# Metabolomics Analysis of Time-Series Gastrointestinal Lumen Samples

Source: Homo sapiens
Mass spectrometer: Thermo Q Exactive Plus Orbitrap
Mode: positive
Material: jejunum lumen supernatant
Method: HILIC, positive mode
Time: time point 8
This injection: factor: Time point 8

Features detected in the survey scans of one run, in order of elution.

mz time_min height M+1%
159.117 6.29 7.0e5 -
196.134 6.29 4.9e5 -
185.133 6.29 4.6e5 -
227.144 6.29 4.1e5 -
561.358 6.30 9.3e5 22
747.384 6.30 5.5e5 -
133.580 6.30 4.5e5 -
103.054 6.30 4.5e5 -
574.354 6.30 4.4e5 -
181.102 6.30 3.6e5 -
479.287 6.31 8.6e5 -
463.551 6.31 3.2e5 -
235.120 6.31 3.2e5 -
229.119 6.32 7.8e5 -
194.118 6.32 2.9e5 -
288.124 6.33 3.2e5 -
711.499 6.33 2.8e5 -
246.190 6.33 2.7e5 -
160.097 6.34 7.1e5 -
415.292 6.34 5.8e5 -
83.061 6.34 1.5e6 -
228.197 6.34 3.2e5 -
620.366 6.34 3.2e5 -
744.481 6.35 1.9e6 48
531.311 6.35 3.6e5 -
483.254 6.35 2.9e5 -
88.112 6.36 6.1e5 -
60.064 6.36 3.8e5 -
110.060 6.36 3.4e5 -
605.400 6.36 2.9e5 -
170.097 6.36 2.8e5 -
514.361 6.36 2.6e5 -
83.061 6.37 1.7e6 -
141.087 6.37 1.6e6 5
488.300 6.37 1.5e6 28
118.087 6.37 1.1e6 -
433.246 6.37 9.7e5 22
137.071 6.37 8.7e5 -
102.128 6.37 7.8e5 -
139.084 6.37 7.3e5 -
504.273 6.37 5.7e5 32
783.493 6.37 4.5e5 -
97.084 6.37 4.3e5 -
490.209 6.37 3.3e5 -
96.076 6.37 3.2e5 -
497.360 6.37 2.6e5 -
318.182 6.38 1.4e6 20
214.075 6.38 4.1e5 -
210.113 6.38 3.2e5 -
122.097 6.38 2.1e6 -
449.338 6.39 9.4e5 24
330.240 6.39 5.9e5 22
450.323 6.39 4.2e5 -
195.123 6.39 3.5e5 -
240.088 6.39 3.1e5 -
116.082 6.39 2.7e5 -
88.076 6.40 2.7e6 -
427.293 6.40 1.7e6 23
530.280 6.40 8.0e5 32
423.748 6.41 1.5e6 51
509.360 6.41 9.5e5 -
481.328 6.41 7.9e5 31
846.490 6.41 6.0e5 49
412.210 6.41 5.0e5 -
780.431 6.41 4.3e5 51
446.291 6.41 4.2e5 27
454.294 6.41 3.5e5 20
167.082 6.41 2.8e5 -
122.097 6.41 1.9e6 -
263.103 6.41 7.1e5 18
308.161 6.41 3.6e5 -
389.219 6.41 3.6e5 -
137.046 6.42 2.2e6 6
269.089 6.42 1.1e6 -
462.268 6.42 3.5e5 -
342.240 6.42 3.4e5 27
144.983 6.43 1.5e6 -
139.123 6.43 7.5e5 -
369.119 6.43 4.8e5 -
165.103 6.43 3.7e5 -
177.055 6.43 3.5e5 -
519.311 6.43 3.1e5 -
92.037 6.43 2.9e5 -
314.147 6.43 2.7e5 -
759.289 6.44 2.0e6 45
83.061 6.44 1.6e6 8
781.271 6.44 3.5e5 54
60.056 6.44 2.8e5 -
170.093 6.44 2.6e5 -
113.108 6.45 7.4e5 -
521.094 6.45 4.4e5 27
326.147 6.45 3.0e5 -
88.112 6.45 6.1e5 -
111.092 6.46 1.0e6 -
728.453 6.46 2.8e5 37
243.171 6.46 2.8e5 -
597.289 6.47 1.9e6 26
146.981 6.47 6.7e5 -
464.284 6.47 6.1e5 35
482.295 6.47 4.1e5 -
441.224 6.47 2.9e5 -
141.001 6.48 2.5e6 -
445.303 6.48 4.2e5 21
414.177 6.48 4.1e5 18
88.076 6.49 2.6e6 -
111.092 6.49 1.2e6 -
350.208 6.49 4.4e5 -
431.385 6.49 3.5e5 22
765.336 6.49 2.8e5 37
218.139 6.50 1.4e6 12
113.108 6.50 8.3e5 -
222.113 6.50 6.4e5 13
61.040 6.51 2.6e5 -
297.128 6.52 2.7e5 23
232.097 6.53 4.1e5 -
489.186 6.53 3.7e5 -
574.215 6.53 3.6e5 27
358.144 6.54 8.0e5 18
313.086 6.54 6.0e5 -
464.193 6.54 5.2e5 20
80.050 6.55 3.0e5 -
336.139 6.56 2.0e6 21
212.093 6.56 1.1e6 10
113.108 6.56 9.3e5 -
548.297 6.56 4.6e5 -
765.336 6.56 2.8e5 41
102.128 6.57 8.3e5 -
328.224 6.57 4.1e5 20
306.149 6.57 3.5e5 19
118.087 6.57 1.5e6 -
261.091 6.57 9.2e5 10
182.082 6.57 9.1e5 10
343.264 6.57 3.7e5 -
342.240 6.57 3.4e5 21
182.118 6.57 3.0e5 -
437.204 6.58 3.3e5 -
304.166 6.59 2.5e6 15
113.108 6.59 9.6e5 -
400.092 6.59 6.2e5 12
111.092 6.61 1.6e6 -
224.129 6.61 4.6e5 -
589.300 6.61 2.7e5 35
118.065 6.61 2.6e6 -
180.102 6.61 1.4e6 12
83.061 6.61 1.4e6 -
584.345 6.61 9.6e5 28
248.093 6.61 7.3e5 15
498.284 6.61 4.9e5 -
118.087 6.62 1.6e6 -
630.423 6.62 3.9e5 46
574.215 6.62 3.5e5 -
113.108 6.63 1.0e6 -
598.323 6.63 3.7e5 -
544.307 6.63 3.0e5 11
313.155 6.63 2.9e5 -
279.171 6.63 2.7e5 -
118.065 6.65 2.5e6 -
601.336 6.65 1.2e6 32
576.341 6.65 1.2e6 34
583.326 6.65 1.2e6 -
167.074 6.65 1.1e6 6
623.318 6.65 3.1e5 -
152.057 6.65 1.3e6 6
268.105 6.65 7.9e5 10
145.134 6.65 6.1e5 -
168.102 6.65 3.9e5 -
77.039 6.66 1.5e6 -
252.035 6.66 5.7e5 -
599.322 6.66 3.3e5 35
442.267 6.67 7.7e5 28
214.150 6.67 5.0e5 -
209.104 6.67 2.6e5 -
665.379 6.68 1.4e6 40
214.032 6.68 6.0e5 -
194.082 6.68 5.3e5 13
308.172 6.68 2.8e5 -
755.447 6.68 2.6e5 32
139.123 6.69 1.2e6 -
237.088 6.69 9.5e5 14
88.112 6.69 6.2e5 -
214.144 6.69 3.1e5 -
88.076 6.70 2.6e6 -
573.305 6.70 1.1e6 27
555.294 6.70 1.1e6 28
150.113 6.70 6.3e5 -
595.287 6.70 3.4e5 -
214.071 6.70 2.8e5 -
316.224 6.71 2.1e6 17
413.277 6.71 2.0e6 23
118.087 6.71 1.8e6 -
102.128 6.71 8.6e5 -
336.193 6.71 5.0e5 17
374.277 6.71 3.5e5 -
471.330 6.71 3.1e5 -
338.206 6.71 2.9e5 -
542.291 6.71 2.9e5 -
146.118 6.71 2.7e5 -
435.259 6.72 1.0e6 21
406.114 6.72 4.5e5 9
475.172 6.72 2.9e5 -
88.076 6.73 2.5e6 -
230.187 6.74 1.5e6 9
438.261 6.74 1.4e6 24
113.108 6.74 1.3e6 -
212.140 6.74 3.3e5 -
380.219 6.74 3.0e5 -
88.076 6.75 2.6e6 -
254.162 6.75 2.2e6 10
122.097 6.75 8.8e5 -
115.123 6.75 5.0e5 -
171.113 6.75 4.1e5 -
496.328 6.77 4.5e5 32
302.208 6.77 3.9e5 -
261.059 6.77 4.1e5 7
118.065 6.78 2.3e6 -
329.151 6.78 1.4e6 21
287.138 6.78 2.7e5 -
60.045 6.78 5.0e5 -
72.081 6.78 4.3e5 -
304.166 6.78 2.7e5 -
450.177 6.79 7.7e5 24
580.336 6.79 4.3e5 31
75.100 6.80 6.2e5 -
253.153 6.80 5.8e5 12
275.209 6.80 4.1e5 17
102.128 6.81 1.0e6 -
83.061 6.81 8.5e5 -
160.134 6.81 6.5e5 -
263.143 6.81 5.1e5 7
214.035 6.81 5.0e5 10
289.224 6.81 2.6e5 14
77.039 6.81 1.5e6 7
214.102 6.81 8.6e5 -
259.148 6.81 7.7e5 -
214.148 6.81 5.7e5 -
118.065 6.82 2.2e6 -
288.109 6.82 5.0e5 -
679.386 6.82 3.1e5 -
789.453 6.82 3.0e5 40
122.097 6.83 6.3e5 -
370.081 6.83 5.7e5 9
368.162 6.83 5.1e5 19
174.113 6.83 3.5e5 -
113.108 6.84 1.7e6 -
214.144 6.84 3.9e5 -
354.119 6.85 2.1e6 18
399.177 6.85 1.8e6 14
513.301 6.85 1.2e6 32
284.135 6.85 1.2e6 -
414.177 6.85 8.0e5 -
354.140 6.85 6.0e5 -
369.119 6.85 5.7e5 -
511.376 6.85 3.7e5 34
413.157 6.85 3.6e5 25
393.224 6.85 2.9e5 -
528.318 6.85 2.7e5 -
162.055 6.86 2.3e6 10
256.104 6.86 1.1e6 -
336.193 6.86 8.3e5 17
326.109 6.86 4.4e5 -
177.055 6.86 4.4e5 -
101.079 6.86 4.2e5 -
362.208 6.86 4.1e5 22
352.104 6.86 3.2e5 -
129.103 6.86 2.8e5 -
302.208 6.86 2.8e5 -
256.082 6.88 2.7e5 -
713.069 6.90 3.8e5 9
711.072 6.90 3.3e5 -
300.156 6.93 5.1e5 -
279.138 6.93 2.9e5 -
450.177 6.93 2.5e6 24
400.092 6.93 1.4e6 16
113.108 6.93 1.3e6 -
102.128 6.93 1.2e6 -
84.911 6.93 5.3e5 -
511.285 6.93 3.1e5 28
399.177 6.94 2.1e6 20
354.119 6.94 1.8e6 21
414.177 6.94 6.2e5 -
354.139 6.94 4.8e5 -
284.135 6.94 4.1e5 -
345.214 6.94 3.9e5 -
352.104 6.94 3.7e5 -
511.375 6.94 3.5e5 41
369.119 6.94 2.9e5 -
413.156 6.94 2.9e5 28
383.401 6.94 2.7e5 -
405.047 6.94 2.7e5 -
428.123 6.94 2.6e5 -
352.163 6.95 1.9e6 15
118.087 6.96 2.6e6 -
606.424 6.96 3.2e5 50
629.403 6.97 4.6e5 35
634.358 6.97 4.2e5 -
432.312 6.97 3.0e5 -
249.062 6.97 3.0e5 -
118.065 6.97 2.7e6 -
227.080 6.97 2.0e6 15
160.097 6.97 1.2e6 -
214.149 6.97 8.7e5 -
146.060 6.97 7.5e5 -
360.193 6.97 6.0e5 -
243.054 6.97 5.8e5 -
159.092 6.97 5.6e5 -
144.081 6.97 4.4e5 -
132.081 6.97 4.3e5 -
118.087 6.98 2.0e6 -
417.238 6.98 1.3e6 24
416.232 6.98 3.6e5 -
461.216 6.98 3.6e5 -
206.095 6.98 2.9e5 -
194.109 6.99 9.6e5 -
196.122 6.99 9.5e5 11
128.131 6.99 8.2e5 -
235.130 6.99 4.0e5 -
263.140 7.00 1.4e6 17
114.092 7.00 1.2e6 5
302.208 7.00 5.3e5 -
167.084 7.00 4.6e5 -
91.054 7.00 4.0e5 -
387.261 7.00 3.9e5 -
359.230 7.00 1.7e6 18
77.039 7.00 1.5e6 -
786.474 7.00 1.1e6 50
402.201 7.00 9.4e5 24
131.050 7.00 8.3e5 -
381.211 7.00 8.1e5 -
149.060 7.00 7.4e5 16
107.049 7.00 5.7e5 -
438.272 7.00 4.7e5 -
112.051 7.00 4.2e5 -
275.125 7.00 2.8e5 -
808.456 7.00 2.8e5 57
103.055 7.01 2.4e6 10
173.131 7.01 2.1e6 -
332.219 7.01 1.7e6 14
346.235 7.01 8.1e5 -
354.201 7.01 6.0e5 -
376.101 7.01 3.2e5 -
109.092 7.01 3.1e5 -
385.246 7.02 6.0e5 -
181.098 7.02 4.6e5 -
317.085 7.02 2.6e5 -
244.093 7.03 2.1e6 9
112.051 7.03 1.8e6 -
418.175 7.03 4.1e5 -
370.175 7.03 3.4e5 -
399.177 7.03 3.2e5 -
397.185 7.03 2.9e5 -
139.123 7.04 2.0e6 -
333.059 7.04 6.7e5 -
254.161 7.04 3.4e5 -
88.076 7.04 2.4e6 -
282.050 7.04 1.2e6 -
115.123 7.04 9.8e5 -
292.175 7.04 6.3e5 38
72.081 7.04 5.7e5 -
273.049 7.04 3.4e5 -
226.156 7.04 2.7e5 -
112.896 7.05 7.4e5 -
240.124 7.05 4.4e5 18
241.999 7.05 3.4e5 -
267.086 7.05 2.8e5 -
139.123 7.06 2.2e6 -
280.819 7.06 3.3e5 -
190.027 7.07 6.0e5 -
431.288 7.08 4.2e5 23
458.771 7.08 7.3e5 -
542.733 7.08 7.0e5 8
374.810 7.08 4.3e5 -
460.769 7.08 3.4e5 -
626.695 7.08 2.9e5 -
252.046 7.09 2.5e6 10
206.887 7.10 1.3e6 -
156.043 7.10 5.5e5 -
208.885 7.10 3.2e5 -
290.848 7.11 2.4e6 4
249.128 7.11 8.6e5 12
242.103 7.11 2.7e5 -
263.140 7.12 4.1e5 -
375.937 7.12 4.4e5 -
291.976 7.13 5.8e5 -
214.151 7.13 3.4e5 -
295.166 7.13 3.0e5 -
141.001 7.14 2.2e6 -
141.159 7.14 1.4e6 -
218.077 7.14 9.6e5 -
214.034 7.14 5.5e5 -
95.153 7.14 4.6e5 -
603.373 7.14 2.8e5 -
122.063 7.14 2.7e5 -
77.039 7.15 1.4e6 -
529.315 7.15 3.9e5 40
302.208 7.15 3.2e5 11
75.100 7.15 1.3e6 -
102.128 7.16 1.4e6 -
122.064 7.16 7.5e5 -
145.106 7.17 2.1e6 2
182.058 7.17 1.2e6 -
